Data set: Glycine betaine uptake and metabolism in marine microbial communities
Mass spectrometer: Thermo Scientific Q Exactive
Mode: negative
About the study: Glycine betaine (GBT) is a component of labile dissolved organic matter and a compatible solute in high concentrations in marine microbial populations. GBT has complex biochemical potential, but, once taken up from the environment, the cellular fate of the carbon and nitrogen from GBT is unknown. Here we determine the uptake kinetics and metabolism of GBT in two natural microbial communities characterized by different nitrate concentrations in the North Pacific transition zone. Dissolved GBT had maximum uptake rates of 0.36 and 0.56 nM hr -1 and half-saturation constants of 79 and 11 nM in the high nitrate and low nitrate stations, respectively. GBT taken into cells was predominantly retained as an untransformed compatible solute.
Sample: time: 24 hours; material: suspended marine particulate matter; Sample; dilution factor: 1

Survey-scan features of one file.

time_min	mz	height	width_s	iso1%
9.03	147.0666	1.9e5	9	-
9.03	108.0192	1.7e5	16	-
9.03	107.0240	1.6e5	18	-
9.03	177.0774	1.4e5	15	-
9.04	266.8040	1.8e5	23	-
9.04	212.9478	1.7e5	21	-
9.04	162.8417	1.6e5	19	-
9.04	177.8593	1.2e5	26	-
9.04	176.8583	1.0e5	46	-
9.06	289.0698	3.3e5	13	-
9.06	164.8386	1.6e5	25	-
9.06	256.2366	1.3e5	13	-
9.06	320.7428	1.0e5	9	-
9.08	268.8012	2.6e5	23	-
9.08	201.1128	2.5e5	9	-
9.08	260.7872	1.5e5	18	-
9.08	188.0924	1.5e5	27	-
9.08	291.0670	1.4e5	12	-
9.08	346.8914	1.3e5	25	-
9.08	212.8390	1.1e5	25	-
9.08	188.8474	9.3e4	13	-
9.09	248.0536	9.9e4	5	-
9.09	92.0494	7.8e4	18	-
9.11	150.8858	2.4e5	26	-
9.11	162.0665	1.1e5	14	-
9.11	242.1036	8.4e4	11	-
9.14	136.0507	3.3e5	5	-
9.14	262.7842	2.3e5	17	-
9.14	186.0780	2.0e5	13	-
9.14	264.7812	1.7e5	18	-
9.14	147.0667	1.7e5	7	-
9.14	60.9790	1.6e5	13	-
9.14	175.0615	1.5e5	22	-
9.14	99.0188	1.5e5	18	-
9.14	138.0663	1.5e5	4	-
9.14	131.9978	1.2e5	11	-
9.14	146.0714	1.2e5	12	-
9.14	208.8449	1.2e5	21	-
9.14	195.8104	6.4e4	16	-
9.15	60.8696	5.4e5	5	-
9.15	61.0050	1.6e5	19	-
9.15	156.9969	1.5e5	19	-
9.15	204.8250	1.4e5	27	-
9.15	182.8610	1.1e5	25	-
9.17	131.0353	3.0e5	8	-
9.17	189.0774	1.2e5	38	-
9.17	137.0346	9.8e4	13	-
9.17	172.0622	9.3e4	17	-
9.19	198.0781	1.2e5	6	-
9.19	270.1117	1.2e5	8	-
9.19	111.0553	1.1e5	11	-
9.19	96.0080	7.7e4	8	-
9.19	100.0029	7.6e4	8	-
9.19	214.9449	6.8e4	7	-
9.20	182.8561	8.7e4	39	-
9.22	136.8906	4.8e5	25	-
9.22	96.9209	3.6e5	43	-
9.22	136.8621	3.1e5	67	-
9.22	174.8603	1.5e5	51	-
9.22	202.8279	1.3e5	21	-
9.22	206.8220	1.1e5	22	-
9.23	246.0573	2.4e5	51	-
9.25	146.0238	8.7e4	26	-
9.27	129.0911	9.8e4	9	-
9.31	286.8802	2.2e5	54	-
9.31	196.0643	7.8e4	33	-
9.31	179.8597	7.7e4	8	-
9.33	61.0169	2.0e5	22	-
9.33	144.0557	1.4e5	5	-
9.33	60.9663	9.8e4	8	-
9.33	90.0086	8.5e4	26	-
9.33	161.0825	6.2e4	10	-
9.34	60.9827	5.6e5	8	-
9.34	268.9140	8.3e4	14	-
9.34	131.9978	6.1e4	6	-
9.34	152.9950	4.9e4	8	-
9.37	60.8696	3.3e5	8	-
9.37	60.9474	1.4e5	5	-
9.37	198.0781	1.2e5	19	-
9.37	208.0611	5.3e4	8	-
9.39	65.0134	2.2e5	9	-
9.39	173.0814	1.9e5	13	-
9.39	93.0082	1.1e5	27	-
9.41	179.8596	8.8e4	22	-
9.44	288.8773	1.6e5	54	-
9.44	208.9022	1.3e5	33	-
9.44	124.1209	7.3e4	7	-
9.48	60.9826	5.0e5	6	-
9.48	137.9395	6.5e4	21	-
9.53	217.1079	1.4e5	12	-
9.53	65.9972	1.2e5	21	-
9.53	172.0622	7.4e4	16	-
9.53	96.0080	6.8e4	17	-
9.53	177.0775	6.4e4	10	-
9.53	138.0663	5.1e4	18	-
9.55	138.8592	5.7e4	25	-
9.56	132.9213	6.4e4	13	-
9.56	133.0397	6.0e4	9	-
9.58	171.0656	5.2e5	12	10
9.58	60.8696	2.7e5	7	-
9.58	157.0115	4.3e4	8	-
9.59	412.1478	9.7e4	10	-
9.59	96.9765	8.7e4	9	-
9.59	114.0550	4.7e4	8	-
9.61	127.0754	2.1e5	10	-
9.61	116.0243	7.6e4	14	-
9.61	160.0507	5.8e4	12	-
9.61	216.0888	5.1e4	10	-
9.62	210.8991	1.0e5	20	-
9.62	125.0346	7.0e4	13	-
9.62	61.9980	6.7e4	6	-
9.62	121.0397	6.3e4	7	-
9.62	161.0824	4.3e4	11	-
9.64	61.0013	3.7e5	5	-
9.64	184.0068	2.6e5	66	-
9.64	125.9453	5.8e4	18	-
9.64	157.0359	5.7e4	10	-
9.64	199.1700	5.0e4	13	-
9.64	110.9334	4.0e4	16	-
9.65	60.9799	1.7e5	10	-
9.65	179.0343	7.4e4	10	-
9.65	111.0189	6.0e4	19	-
9.65	100.9699	4.6e4	16	-
9.65	96.0555	4.1e4	6	-
9.65	111.0552	3.7e4	6	-
9.67	195.9757	1.7e5	12	-
9.67	105.0182	6.4e4	8	-
9.67	125.8990	4.3e4	12	-
9.67	233.1547	4.0e4	10	-
9.68	112.9845	2.1e5	34	-
9.68	148.8905	7.7e4	30	-
9.68	172.0276	5.7e4	17	-
9.70	226.8685	7.6e4	27	-
9.70	63.9913	6.3e4	10	-
9.70	152.0015	5.1e4	7	-
9.72	228.8656	8.4e4	29	-
9.72	144.9690	7.0e4	14	-
9.73	74.9390	1.8e5	19	-
9.73	142.9720	1.8e5	11	-
9.73	140.9749	1.7e5	14	-
9.73	87.9714	1.4e5	15	-
9.73	193.9786	1.1e5	15	-
9.73	89.9685	1.1e5	16	-
9.75	290.8747	3.2e4	8	-
9.76	137.9396	5.3e4	5	-
9.78	88.0028	1.7e5	42	-
9.79	113.0233	3.5e4	9	-
9.81	157.0116	4.4e4	4	-
9.82	148.8629	4.0e5	9	-
9.82	202.8279	1.1e5	4	-
9.82	154.8800	1.0e5	5	-
9.82	99.9690	6.1e4	23	-
9.82	193.0501	4.3e4	20	-
9.84	109.0395	4.3e5	4	-
9.84	187.0970	3.9e5	13	-
9.84	112.9220	2.8e5	23	-
9.84	204.8249	2.5e5	4	-
9.84	112.9981	2.5e5	37	-
9.84	262.7842	2.2e5	5	-
9.84	150.8857	2.0e5	6	-
9.84	122.0349	1.5e5	3	-
9.84	266.8041	1.5e5	5	-
9.84	90.0086	1.5e5	4	-
9.84	260.7872	1.3e5	4	-
9.84	60.9672	1.3e5	13	-
9.84	187.0618	1.1e5	7	-
9.84	215.0325	9.7e4	8	-
9.84	185.0821	8.5e4	4	-
9.86	134.8826	4.5e5	7	-
9.86	110.9249	3.7e5	11	-
9.86	268.8012	2.0e5	6	-
9.86	152.8829	2.0e5	6	-
9.86	87.0076	1.8e5	50	-
9.86	108.9363	1.3e5	27	-
9.86	270.7981	1.1e5	6	-
9.86	214.0786	9.4e4	7	-
9.86	101.0233	9.4e4	18	-
9.87	60.9830	5.6e5	8	-
9.87	166.0363	3.0e5	8	-
9.87	159.9047	2.5e5	5	-
9.87	126.9025	1.9e5	20	-
9.87	172.8298	1.7e5	6	-
9.87	162.8417	1.6e5	6	-
9.87	92.9588	1.4e5	9	-
9.89	169.8333	5.8e5	6	-
9.89	171.8307	3.0e5	6	-
9.89	170.8325	3.0e5	8	-
9.89	168.8355	2.3e5	6	-
9.89	92.0494	1.1e5	8	-
9.90	167.8360	4.4e5	7	-
9.90	257.9391	1.9e5	9	-
9.90	256.2364	1.3e5	26	-
9.90	141.0005	7.2e4	16	-
9.92	121.0509	5.9e5	5	-
9.92	171.0668	5.3e5	6	-
9.92	133.0510	4.7e5	9	-
9.92	118.0400	4.7e5	4	-
9.92	136.0506	4.6e5	6	-
9.92	148.0507	4.6e5	5	-
9.92	163.0617	4.4e5	5	-
